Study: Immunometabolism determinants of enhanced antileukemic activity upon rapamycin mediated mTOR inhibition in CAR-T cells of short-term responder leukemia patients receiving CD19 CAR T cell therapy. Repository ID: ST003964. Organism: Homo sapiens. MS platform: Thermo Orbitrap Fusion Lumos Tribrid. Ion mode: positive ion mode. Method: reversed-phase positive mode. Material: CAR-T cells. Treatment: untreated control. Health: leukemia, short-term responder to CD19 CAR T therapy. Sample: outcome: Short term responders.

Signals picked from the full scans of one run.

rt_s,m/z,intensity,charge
857,554.288,9.8e5,-
857,416.337,6.2e5,-
857,379.283,5.7e5,-
857,399.238,5.2e5,-
857,287.148,4.5e5,-
857,153.127,4.1e5,-
857,169.122,4.1e5,-
857,421.293,4.0e5,-
857,299.062,3.8e5,-
857,194.118,3.7e5,-
857,229.144,3.6e5,-
857,525.267,3.1e5,-
857,599.341,3.0e5,-
857,101.509,4.4e5,-
857,451.304,4.2e5,-
857,462.270,4.2e5,-
857,291.196,4.0e5,-
857,167.070,3.9e5,-
857,339.216,3.5e5,-
857,613.320,3.3e5,-
858,196.006,4.3e5,-
858,138.995,3.8e5,-
858,502.374,3.5e5,-
858,391.247,3.4e5,-
858,439.194,3.3e5,-
859,531.408,7.5e5,-
859,571.309,3.5e5,-
859,355.284,1.5e6,1
859,393.263,5.3e5,-
859,298.274,4.8e5,-
859,702.563,4.6e5,-
859,100.013,4.3e5,-
859,489.230,4.3e5,-
859,427.194,4.0e5,-
859,403.232,3.8e5,-
859,569.293,3.8e5,-
859,289.165,3.8e5,-
859,346.186,3.5e5,-
859,439.270,3.4e5,-
859,555.315,3.4e5,-
859,226.180,3.3e5,-
860,659.983,8.9e5,-
860,355.070,5.1e5,-
860,112.520,4.0e5,-
860,155.070,3.7e5,-
860,453.248,3.6e5,-
860,524.307,3.5e5,-
860,539.320,3.4e5,-
860,393.227,3.2e5,-
860,637.468,1.4e6,2
860,163.075,1.1e6,-
860,393.300,5.6e5,-
860,339.271,5.2e5,-
860,453.210,4.8e5,-
860,443.263,4.7e5,-
860,379.211,4.6e5,-
860,505.314,4.3e5,-
860,357.300,4.2e5,-
860,507.295,3.3e5,-
860,553.299,2.9e5,-
861,504.309,7.3e5,-
861,394.329,6.9e5,-
861,372.311,5.7e5,-
861,309.131,5.5e5,-
861,575.304,5.4e5,-
861,411.311,5.2e5,-
861,428.337,4.9e5,-
861,477.230,4.8e5,-
861,533.256,4.7e5,-
861,523.288,4.6e5,-
861,258.170,4.4e5,-
861,462.306,4.2e5,-
861,587.304,4.1e5,-
861,429.210,3.9e5,-
861,256.154,3.8e5,-
861,511.290,3.5e5,-
861,299.186,3.3e5,-
861,111.044,2.9e5,-
861,359.206,2.8e5,-
862,372.347,1.6e6,1
862,354.337,1.2e6,-
862,615.957,9.2e5,-
862,848.630,6.4e5,-
862,353.269,6.1e5,-
862,389.269,4.9e5,-
862,485.236,3.9e5,-
862,506.296,3.9e5,-
862,449.289,3.5e5,-
862,319.263,3.2e5,-
862,500.359,2.9e5,-
862,649.401,5.1e5,-
862,191.107,4.8e5,-
862,423.199,4.3e5,-
862,199.169,3.9e5,-
862,100.013,3.8e5,-
862,222.149,3.7e5,-
862,343.211,3.1e5,-
863,223.064,5.4e5,-
863,433.293,4.3e5,-
863,355.211,4.1e5,-
863,708.513,3.6e5,-
863,397.294,3.5e5,-
863,293.248,2.8e5,-
864,615.455,1.5e6,1
864,429.089,8.6e5,-
864,291.269,7.3e5,-
864,447.100,5.5e5,-
864,692.378,4.1e5,-
864,304.212,3.6e5,-
864,299.258,2.8e5,-
864,504.281,2.7e5,-
864,544.340,1.4e6,1
864,490.301,4.6e5,-
865,528.308,1.5e6,-
865,309.279,9.5e5,-
865,377.267,6.8e5,-
865,277.180,6.0e5,-
865,371.168,4.2e5,-
865,620.438,4.0e5,-
865,339.217,3.5e5,-
865,143.959,3.5e5,-
865,344.243,3.3e5,-
865,226.180,3.1e5,-
865,286.165,2.9e5,-
866,374.254,4.6e5,-
866,445.241,4.3e5,-
866,702.563,3.8e5,-
866,340.197,3.1e5,-
867,423.274,3.8e5,-
867,415.232,3.7e5,-
867,200.201,5.6e5,-
867,323.258,5.5e5,-
867,411.274,4.2e5,-
867,320.171,3.7e5,-
867,293.211,3.5e5,-
867,327.008,2.7e5,-
868,269.211,1.0e6,-
868,367.284,8.6e5,-
868,286.238,5.1e5,-
868,555.278,4.0e5,-
868,465.285,3.8e5,-
868,271.190,3.7e5,-
869,471.220,6.0e5,-
869,122.099,5.3e5,-
869,488.358,5.1e5,-
869,444.332,5.0e5,-
869,219.175,4.7e5,-
869,101.509,4.2e5,-
869,311.258,3.8e5,-
869,383.279,3.3e5,-
869,593.442,1.5e6,2
869,556.303,7.7e5,-
869,827.599,5.9e5,-
869,365.305,4.0e5,-
869,357.300,3.9e5,-
869,432.296,3.5e5,-
869,358.295,3.2e5,-
869,386.290,3.1e5,-
869,183.138,2.9e5,-
870,381.300,9.4e5,-
870,111.522,8.4e5,-
870,785.588,6.0e5,-
870,330.161,5.0e5,-
870,472.363,4.8e5,-
870,258.243,4.7e5,-
870,151.148,4.0e5,-
870,489.231,4.0e5,-
870,299.185,3.4e5,-
870,191.179,3.1e5,-
870,424.255,3.1e5,-
870,571.429,1.5e6,-
870,760.584,1.4e6,-
870,465.430,6.4e5,-
870,398.327,6.1e5,-
870,291.231,3.6e5,-
871,394.329,7.1e5,-
871,360.311,6.3e5,-
871,482.457,4.2e5,-
871,283.227,3.8e5,-
871,321.168,3.6e5,-
871,407.279,3.2e5,-
872,363.289,4.9e5,-
872,287.149,3.8e5,-
872,354.337,1.3e6,-
872,826.595,1.1e6,-
872,571.931,9.4e5,-
872,349.273,5.9e5,-
872,214.217,5.0e5,-
872,365.267,4.6e5,-
872,321.279,4.4e5,-
872,316.212,3.9e5,-
872,158.961,3.4e5,-
872,829.615,3.3e5,-
873,259.169,1.3e6,-
873,340.321,4.5e5,-
873,506.296,4.3e5,-
873,251.201,4.3e5,-
873,158.154,4.2e5,-
873,467.300,4.0e5,-
873,412.342,3.8e5,-
873,495.258,3.8e5,-
873,271.116,3.7e5,-
873,502.374,3.3e5,-
873,366.300,5.3e5,-
873,100.014,4.7e5,-
873,483.295,4.6e5,-
873,169.977,4.0e5,-
873,167.070,3.8e5,-
873,478.265,3.5e5,-
873,801.583,3.3e5,-
874,113.017,7.8e5,-
874,248.059,7.1e5,-
874,413.179,4.6e5,-
874,367.248,4.4e5,-
874,533.257,4.2e5,-
874,145.101,3.8e5,-
874,332.243,3.6e5,-
875,371.101,1.6e6,-
875,342.300,1.2e6,1
875,802.595,1.0e6,1
875,307.263,8.4e5,-
875,325.274,7.7e5,-
875,149.045,7.6e5,-
875,156.991,7.1e5,-
875,163.148,4.2e5,-
875,451.342,3.8e5,-
875,531.278,3.8e5,-
875,299.062,1.0e6,-
875,370.332,6.8e5,-
875,281.051,6.5e5,-
875,167.055,5.2e5,-
875,427.269,4.9e5,-
875,229.144,3.0e5,-
876,784.583,1.3e6,-
876,363.220,7.6e5,-
876,705.581,6.2e5,-
876,100.014,5.0e5,-
876,225.149,4.2e5,-
876,527.905,4.2e5,-
876,279.195,4.0e5,-
876,788.672,3.9e5,-
876,489.230,3.9e5,-
876,290.197,3.8e5,-
876,171.149,3.7e5,-
877,549.416,1.2e6,2
877,149.611,6.7e5,-
877,459.258,4.0e5,-
877,471.258,3.8e5,-
877,480.309,1.3e6,-
877,169.122,4.4e5,-
877,138.995,4.1e5,-
877,455.265,3.8e5,-
877,258.170,3.4e5,-
878,525.304,4.5e5,-
878,467.225,3.6e5,-
878,137.060,3.3e5,-
878,508.276,2.9e5,-
878,389.305,9.3e5,-
878,814.688,7.7e5,-
878,425.326,5.1e5,-
878,393.228,5.1e5,-
878,428.337,4.2e5,-
878,379.284,4.2e5,-
878,411.311,4.1e5,-
878,419.315,4.0e5,-
878,311.258,3.5e5,-
878,523.326,3.4e5,-
878,321.242,3.3e5,-
878,307.153,3.2e5,-
878,337.238,3.1e5,-
879,813.619,1.0e6,-
879,442.353,5.2e5,-
879,529.262,4.9e5,-
879,155.070,4.7e5,-
879,371.205,4.3e5,-
879,111.044,4.2e5,-
879,145.101,3.9e5,-
879,277.216,3.6e5,-
879,518.333,3.5e5,-
879,807.572,1.2e6,-
879,527.403,5.9e5,-
879,330.228,4.9e5,-
879,474.306,3.6e5,-
880,283.263,1.1e6,-
880,414.358,6.0e5,-
880,515.283,5.8e5,-
880,265.253,4.8e5,-
880,406.280,4.3e5,-
880,244.154,4.2e5,-
880,253.216,4.1e5,-
880,340.197,3.8e5,-
880,430.280,3.4e5,-
881,787.669,6.5e5,-
881,366.212,4.4e5,-
881,437.254,4.0e5,-
881,369.300,9.6e5,-
881,351.290,7.6e5,-
881,391.283,6.9e5,-
881,283.191,5.4e5,-
881,559.309,5.3e5,-
881,376.196,5.0e5,-
881,339.217,4.9e5,-
881,527.905,4.6e5,-
881,229.143,4.4e5,-
881,439.271,4.3e5,-
881,451.342,4.1e5,-
881,214.253,4.0e5,-
881,185.117,3.7e5,-
881,107.086,3.7e5,-
881,395.168,3.3e5,-
882,813.684,1.7e6,-
882,756.554,1.1e6,-
882,395.278,7.6e5,-
882,800.580,6.4e5,-
882,345.152,5.8e5,-
882,333.279,5.6e5,-
882,531.278,5.2e5,-
882,566.317,4.4e5,-
882,411.238,4.0e5,-
882,523.289,3.9e5,-
882,297.206,3.7e5,-
882,174.957,3.7e5,-
882,573.288,3.6e5,-
882,293.137,3.2e5,-
882,194.009,1.1e6,-
882,437.215,5.8e5,-
882,488.358,5.4e5,-
882,409.295,3.5e5,-
883,289.165,6.0e5,-
883,335.221,5.5e5,-
883,337.203,5.1e5,-
883,430.244,4.5e5,-
883,450.307,3.5e5,-
883,505.390,6.1e5,-
883,854.582,5.8e5,-
883,265.180,3.9e5,-
883,377.235,3.5e5,-
883,475.251,3.2e5,-
884,757.557,6.7e5,-
884,100.014,6.1e5,-
884,369.125,5.7e5,-
884,329.196,5.0e5,-
884,443.263,4.2e5,-
884,426.270,4.1e5,-
884,752.556,3.6e5,-
884,552.338,3.4e5,-
885,810.556,8.8e5,-
885,365.305,7.2e5,-
885,367.248,4.1e5,-
885,153.127,4.0e5,-
885,474.270,3.9e5,-
885,361.310,3.9e5,-
885,575.304,3.9e5,-
885,787.604,1.8e6,1
885,766.532,1.4e6,1
885,758.569,1.0e6,-
885,281.248,6.9e5,-
885,506.296,5.6e5,-
885,511.252,5.2e5,-
885,277.180,4.3e5,-
885,319.195,3.3e5,-
886,810.600,1.5e6,-
886,370.331,7.5e5,-
886,226.159,4.6e5,-
886,116.053,3.6e5,-
886,474.379,3.4e5,-
886,194.118,3.3e5,-
886,485.236,3.3e5,-
886,263.237,3.1e5,-
886,467.263,6.7e5,-
886,482.296,3.6e5,-
886,359.206,3.6e5,-
886,281.211,3.4e5,-
887,722.505,1.5e6,1
887,223.989,9.8e5,-
887,467.301,5.5e5,-
887,221.117,5.4e5,-
887,185.117,5.1e5,-
887,227.201,4.8e5,-
887,496.312,4.6e5,-
888,678.479,1.6e6,1
888,761.588,6.7e5,-
888,751.546,6.3e5,-
888,491.373,4.9e5,-
888,171.149,4.9e5,-
888,453.247,4.8e5,-
888,445.241,4.8e5,-
888,464.249,4.1e5,-
888,531.407,3.2e5,-
888,628.195,5.9e5,-
888,829.614,3.9e5,-
888,263.164,3.5e5,-
889,634.453,1.8e6,1
889,413.216,6.1e5,-
889,463.341,3.4e5,-
889,534.327,5.4e5,-
889,427.194,5.2e5,-
889,417.210,5.1e5,-
889,379.212,4.3e5,-
889,138.995,4.2e5,-
